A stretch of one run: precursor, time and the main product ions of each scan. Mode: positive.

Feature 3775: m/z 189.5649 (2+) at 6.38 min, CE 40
mass=69.070, height=28 | mass=86.096, height=68 | mass=87.100, height=20 | mass=98.975, height=19 | mass=105.963, height=40 | mass=107.086, height=47 | mass=127.104, height=40 | mass=128.108, height=100 | mass=135.081, height=41 | mass=135.117, height=19

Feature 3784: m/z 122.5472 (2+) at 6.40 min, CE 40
mass=56.965, height=22 | mass=58.505, height=13 | mass=61.008, height=5 | mass=67.510, height=12 | mass=70.013, height=40 | mass=76.515, height=4 | mass=79.018, height=100 | mass=79.520, height=4 | mass=88.023, height=36 | mass=100.041, height=5

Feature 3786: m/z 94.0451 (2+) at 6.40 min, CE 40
mass=59.521, height=12 | mass=62.024, height=9 | mass=67.054, height=14 | mass=71.029, height=100 | mass=71.530, height=14 | mass=72.028, height=15 | mass=76.094, height=18 | mass=80.034, height=21 | mass=82.537, height=5 | mass=92.053, height=7

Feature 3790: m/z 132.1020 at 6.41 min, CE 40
mass=77.999, height=17 | mass=86.096, height=8 | mass=87.004, height=100 | mass=88.004, height=22 | mass=89.002, height=9 | mass=96.009, height=8 | mass=97.010, height=9 | mass=98.007, height=4 | mass=113.964, height=24 | mass=115.964, height=3

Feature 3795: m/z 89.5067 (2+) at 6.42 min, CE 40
mass=56.965, height=20 | mass=58.505, height=11 | mass=67.510, height=14 | mass=70.065, height=100 | mass=71.069, height=8 | mass=72.081, height=41 | mass=73.084, height=10 | mass=74.087, height=4 | mass=76.516, height=5 | mass=79.018, height=3

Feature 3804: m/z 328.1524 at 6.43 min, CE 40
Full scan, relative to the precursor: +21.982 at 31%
mass=98.984, height=100 | mass=167.119, height=17 | mass=168.122, height=35 | mass=169.125, height=62 | mass=193.117, height=16 | mass=194.121, height=29 | mass=195.124, height=53 | mass=269.124, height=19 | mass=270.127, height=39 | mass=271.131, height=54

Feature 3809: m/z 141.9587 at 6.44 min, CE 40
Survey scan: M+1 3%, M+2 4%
mass=56.965, height=6 | mass=61.007, height=5 | mass=70.013, height=38 | mass=79.018, height=100 | mass=88.023, height=32 | mass=91.036, height=2 | mass=95.085, height=2 | mass=100.041, height=9 | mass=109.047, height=3 | mass=120.024, height=3

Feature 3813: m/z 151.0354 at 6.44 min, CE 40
mass=75.091, height=28 | mass=76.094, height=26 | mass=77.999, height=26 | mass=87.004, height=100 | mass=87.055, height=11 | mass=88.004, height=40 | mass=88.058, height=11 | mass=97.010, height=14 | mass=113.964, height=17 | mass=118.132, height=10

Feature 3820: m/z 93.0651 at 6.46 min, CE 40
mass=60.022, height=1 | mass=62.024, height=8 | mass=71.029, height=100 | mass=72.028, height=2 | mass=75.091, height=5 | mass=76.094, height=17 | mass=80.034, height=19 | mass=82.014, height=3 | mass=91.054, height=3 | mass=93.065, height=4

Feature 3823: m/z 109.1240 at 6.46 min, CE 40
mass=72.937, height=1 | mass=77.999, height=19 | mass=86.006, height=6 | mass=87.004, height=100 | mass=88.004, height=3 | mass=96.009, height=9 | mass=97.010, height=1 | mass=109.124, height=4

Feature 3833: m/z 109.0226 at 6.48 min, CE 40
mass=72.937, height=1 | mass=77.999, height=17 | mass=86.006, height=5 | mass=87.004, height=100 | mass=88.004, height=1 | mass=96.009, height=9

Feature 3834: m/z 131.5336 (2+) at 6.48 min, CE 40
mass=77.999, height=16 | mass=86.096, height=7 | mass=87.004, height=100 | mass=88.004, height=18 | mass=89.002, height=8 | mass=96.009, height=7 | mass=97.010, height=8 | mass=98.512, height=21 | mass=99.512, height=10 | mass=113.964, height=21

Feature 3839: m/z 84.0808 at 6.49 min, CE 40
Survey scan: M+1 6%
mass=56.050, height=8 | mass=84.081, height=100

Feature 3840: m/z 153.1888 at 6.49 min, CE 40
mass=72.937, height=65 | mass=75.091, height=10 | mass=76.094, height=53 | mass=88.004, height=19 | mass=88.058, height=12 | mass=89.098, height=9 | mass=90.948, height=13 | mass=113.964, height=100 | mass=119.136, height=11 | mass=131.974, height=16

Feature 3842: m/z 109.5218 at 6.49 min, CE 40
mass=72.937, height=1 | mass=77.999, height=18 | mass=86.006, height=5 | mass=87.004, height=100 | mass=88.004, height=4 | mass=96.009, height=9 | mass=97.010, height=1

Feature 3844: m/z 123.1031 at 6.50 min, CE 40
mass=56.965, height=24 | mass=61.008, height=5 | mass=70.013, height=41 | mass=76.094, height=2 | mass=79.018, height=100 | mass=81.014, height=3 | mass=88.023, height=39 | mass=100.041, height=4 | mass=109.047, height=2 | mass=123.103, height=6

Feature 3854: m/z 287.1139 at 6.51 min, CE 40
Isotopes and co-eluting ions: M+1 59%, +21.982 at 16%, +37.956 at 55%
mass=157.076, height=12 | mass=158.079, height=6 | mass=175.087, height=100 | mass=176.090, height=48 | mass=177.093, height=7 | mass=184.087, height=6 | mass=212.082, height=3 | mass=230.092, height=13 | mass=231.096, height=8 | mass=257.103, height=3

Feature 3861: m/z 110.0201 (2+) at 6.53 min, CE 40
mass=77.999, height=30 | mass=86.006, height=5 | mass=86.506, height=5 | mass=87.004, height=100 | mass=87.505, height=6 | mass=88.004, height=5 | mass=88.503, height=4 | mass=96.009, height=8 | mass=113.964, height=41 | mass=131.974, height=10

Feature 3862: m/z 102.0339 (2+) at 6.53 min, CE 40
mass=56.965, height=51 | mass=58.505, height=25 | mass=59.061, height=10 | mass=60.045, height=16 | mass=67.510, height=26 | mass=70.013, height=17 | mass=76.515, height=6 | mass=79.018, height=38 | mass=88.023, height=12 | mass=100.076, height=100

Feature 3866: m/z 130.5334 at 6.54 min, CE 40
mass=77.999, height=18 | mass=84.044, height=2 | mass=86.006, height=5 | mass=86.096, height=6 | mass=87.004, height=100 | mass=88.004, height=18 | mass=96.009, height=6 | mass=97.010, height=8 | mass=108.028, height=3 | mass=113.964, height=22

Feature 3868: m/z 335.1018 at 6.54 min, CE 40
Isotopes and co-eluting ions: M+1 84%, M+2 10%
mass=58.065, height=8 | mass=59.068, height=45 | mass=72.044, height=3 | mass=73.047, height=6 | mass=86.050, height=3 | mass=86.059, height=3 | mass=87.063, height=25 | mass=88.066, height=100 | mass=98.984, height=5 | mass=102.045, height=3

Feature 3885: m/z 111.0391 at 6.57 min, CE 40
mass=72.937, height=1 | mass=77.999, height=18 | mass=86.007, height=2 | mass=87.004, height=100 | mass=88.004, height=5 | mass=89.002, height=3 | mass=90.948, height=1 | mass=96.009, height=11 | mass=97.010, height=2 | mass=109.124, height=2

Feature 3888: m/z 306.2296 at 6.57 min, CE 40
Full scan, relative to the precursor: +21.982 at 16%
mass=74.087, height=1 | mass=89.107, height=3 | mass=90.110, height=20 | mass=91.113, height=53 | mass=125.098, height=1 | mass=126.101, height=11 | mass=127.104, height=59 | mass=128.108, height=100 | mass=151.134, height=8 | mass=152.138, height=17

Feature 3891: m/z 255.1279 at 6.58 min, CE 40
mass=181.117, height=26 | mass=182.120, height=53 | mass=209.102, height=8 | mass=210.116, height=7 | mass=211.118, height=11 | mass=225.107, height=6 | mass=226.110, height=25 | mass=227.113, height=51 | mass=253.121, height=12 | mass=255.128, height=100

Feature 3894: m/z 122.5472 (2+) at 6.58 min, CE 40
mass=56.965, height=22 | mass=58.505, height=13 | mass=61.008, height=5 | mass=67.510, height=13 | mass=70.013, height=42 | mass=79.018, height=100 | mass=79.520, height=4 | mass=88.023, height=38 | mass=90.526, height=4 | mass=100.041, height=4

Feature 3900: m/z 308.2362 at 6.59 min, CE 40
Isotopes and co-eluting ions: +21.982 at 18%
mass=90.110, height=10 | mass=91.113, height=49 | mass=111.081, height=2 | mass=126.101, height=2 | mass=127.104, height=31 | mass=128.108, height=100 | mass=151.134, height=3 | mass=152.138, height=14 | mass=227.059, height=2 | mass=245.069, height=3

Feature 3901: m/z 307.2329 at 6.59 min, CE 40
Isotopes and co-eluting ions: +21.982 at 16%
mass=89.106, height=1 | mass=90.110, height=13 | mass=91.113, height=50 | mass=126.101, height=6 | mass=127.104, height=39 | mass=128.108, height=100 | mass=151.134, height=5 | mass=152.138, height=15 | mass=227.060, height=1 | mass=245.069, height=2

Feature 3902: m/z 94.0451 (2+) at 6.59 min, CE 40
mass=59.521, height=12 | mass=62.024, height=8 | mass=67.054, height=14 | mass=71.029, height=100 | mass=71.530, height=15 | mass=72.028, height=15 | mass=76.094, height=16 | mass=80.034, height=20 | mass=82.537, height=5 | mass=92.053, height=6

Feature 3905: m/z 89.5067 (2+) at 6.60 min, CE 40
mass=56.965, height=16 | mass=58.505, height=9 | mass=67.510, height=7 | mass=70.065, height=100 | mass=71.069, height=3 | mass=72.044, height=4 | mass=72.081, height=41 | mass=73.084, height=8 | mass=87.004, height=3 | mass=91.059, height=3

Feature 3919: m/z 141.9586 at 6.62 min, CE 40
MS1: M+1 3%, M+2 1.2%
mass=56.965, height=7 | mass=57.034, height=3 | mass=61.008, height=4 | mass=70.013, height=38 | mass=79.018, height=100 | mass=83.086, height=2 | mass=88.023, height=38 | mass=97.101, height=3 | mass=100.041, height=6 | mass=120.024, height=3

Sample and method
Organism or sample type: Caenorhabditis elegans
Sample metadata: treatment: heat shock; method: positive mode; extract: Unfractionated
Study: Heatshock response of C. elegans using IROA (II)
Repository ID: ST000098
